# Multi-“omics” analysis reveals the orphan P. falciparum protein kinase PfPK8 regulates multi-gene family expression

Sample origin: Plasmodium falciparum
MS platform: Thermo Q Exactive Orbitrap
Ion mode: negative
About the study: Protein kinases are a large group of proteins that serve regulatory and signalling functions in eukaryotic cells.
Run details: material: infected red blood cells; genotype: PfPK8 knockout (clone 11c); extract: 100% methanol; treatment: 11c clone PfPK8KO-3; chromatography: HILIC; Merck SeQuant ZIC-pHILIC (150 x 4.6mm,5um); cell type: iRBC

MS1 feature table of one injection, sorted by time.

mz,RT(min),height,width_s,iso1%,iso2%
103.999,14.70,6.0e4,19,-,-
495.043,14.70,5.8e4,7,-,-
495.160,14.70,5.3e4,5,-,-
155.059,14.70,5.2e4,26,-,-
149.046,14.70,4.9e4,10,-,-
354.072,14.72,2.8e5,11,-,-
670.177,14.72,1.5e5,7,-,-
337.078,14.72,9.0e4,10,-,-
171.026,14.72,7.2e4,7,-,-
154.079,14.72,5.4e4,9,-,-
168.082,14.72,4.9e4,5,-,-
133.028,14.73,2.5e5,15,-,-
114.020,14.73,2.4e5,17,-,-
496.242,14.73,1.8e5,16,-,-
456.066,14.73,1.7e5,10,15,-
972.206,14.73,1.0e5,6,-,-
678.226,14.73,1.0e5,8,-,-
853.242,14.73,8.4e4,7,-,-
653.181,14.73,6.8e4,7,-,-
489.144,14.73,5.3e4,27,-,-
789.141,14.75,2.9e5,13,27,-
947.304,14.75,1.1e5,6,-,-
429.218,14.75,7.2e4,8,-,-
764.238,14.75,6.6e4,7,-,-
639.132,14.76,1.2e5,10,-,-
96.959,14.76,7.7e4,6,-,-
1155.272,14.76,6.1e4,10,-,-
1130.371,14.76,5.9e4,6,-,-
814.266,14.78,3.1e5,7,25,-
132.052,14.78,8.1e4,6,-,-
861.293,14.78,8.1e4,6,-,-
537.139,14.78,6.0e4,6,-,-
244.086,14.79,4.3e5,7,-,-
337.128,14.79,3.8e5,17,17,-
864.295,14.79,2.7e5,7,29,-
182.076,14.79,2.0e5,7,-,-
112.993,14.79,1.6e5,11,-,-
997.333,14.79,1.5e5,6,-,-
323.069,14.79,1.4e5,14,-,-
362.122,14.79,1.3e5,9,-,-
117.027,14.79,1.3e5,7,-,-
1005.264,14.79,8.8e4,5,-,-
520.144,14.79,8.4e4,9,-,-
242.080,14.79,7.9e4,7,-,-
119.050,14.79,7.4e4,16,-,-
117.009,14.79,6.3e4,11,-,-
131.992,14.79,5.6e4,9,-,-
154.027,14.81,1.6e5,14,-,-
229.012,14.81,1.3e5,15,-,-
98.974,14.81,1.1e5,14,-,-
1047.361,14.81,1.1e5,6,-,-
822.199,14.81,1.1e5,9,-,-
545.188,14.81,1.0e5,7,-,-
911.322,14.81,7.4e4,6,-,-
294.179,14.81,6.6e4,4,-,-
720.203,14.81,6.6e4,6,-,-
149.033,14.81,6.4e4,7,-,-
132.048,14.82,3.3e5,16,-,-
123.993,14.82,2.4e5,12,-,-
112.977,14.82,2.1e5,26,-,-
226.048,14.82,1.8e5,12,-,-
481.136,14.82,1.6e5,11,-,-
132.010,14.82,1.5e5,11,-,-
346.056,14.82,1.3e5,12,-,-
728.254,14.82,1.3e5,9,-,-
218.035,14.82,1.1e5,12,-,-
498.162,14.82,8.8e4,8,-,-
610.192,14.84,1.6e5,7,-,-
129.019,14.84,1.3e5,13,-,-
1055.292,14.84,1.2e5,7,-,-
411.130,14.84,1.2e5,7,-,-
793.258,14.84,1.1e5,7,-,-
703.262,14.84,8.1e4,8,-,-
300.086,14.84,7.6e4,3,-,-
99.009,14.84,6.5e4,9,-,-
690.165,14.84,6.4e4,11,-,-
185.082,14.84,6.2e4,5,-,-
731.257,14.86,4.3e5,9,26,-
148.531,14.86,3.7e5,11,-,-
914.324,14.86,1.9e5,9,41,-
872.226,14.86,1.8e5,10,-,-
609.088,14.86,1.7e5,12,-,-
1097.392,14.86,1.0e5,6,-,-
101.061,14.86,9.9e4,57,-,-
199.109,14.86,8.9e4,11,-,-
296.052,14.86,6.1e4,8,-,-
520.194,14.86,5.7e4,10,-,-
243.077,14.86,4.8e4,8,-,-
111.020,14.87,3.4e5,197,-,-
280.022,14.87,2.5e5,11,-,-
445.091,14.87,8.8e4,6,-,-
792.155,14.87,7.4e4,10,-,-
213.186,14.87,6.5e4,10,-,-
228.124,14.87,6.2e4,4,-,-
689.161,14.89,3.0e5,10,-,-
218.103,14.89,1.2e5,9,-,-
161.011,14.89,6.8e4,11,-,-
132.041,14.90,3.6e5,4,-,-
112.975,14.90,1.2e5,7,-,-
449.107,14.90,1.1e5,12,-,-
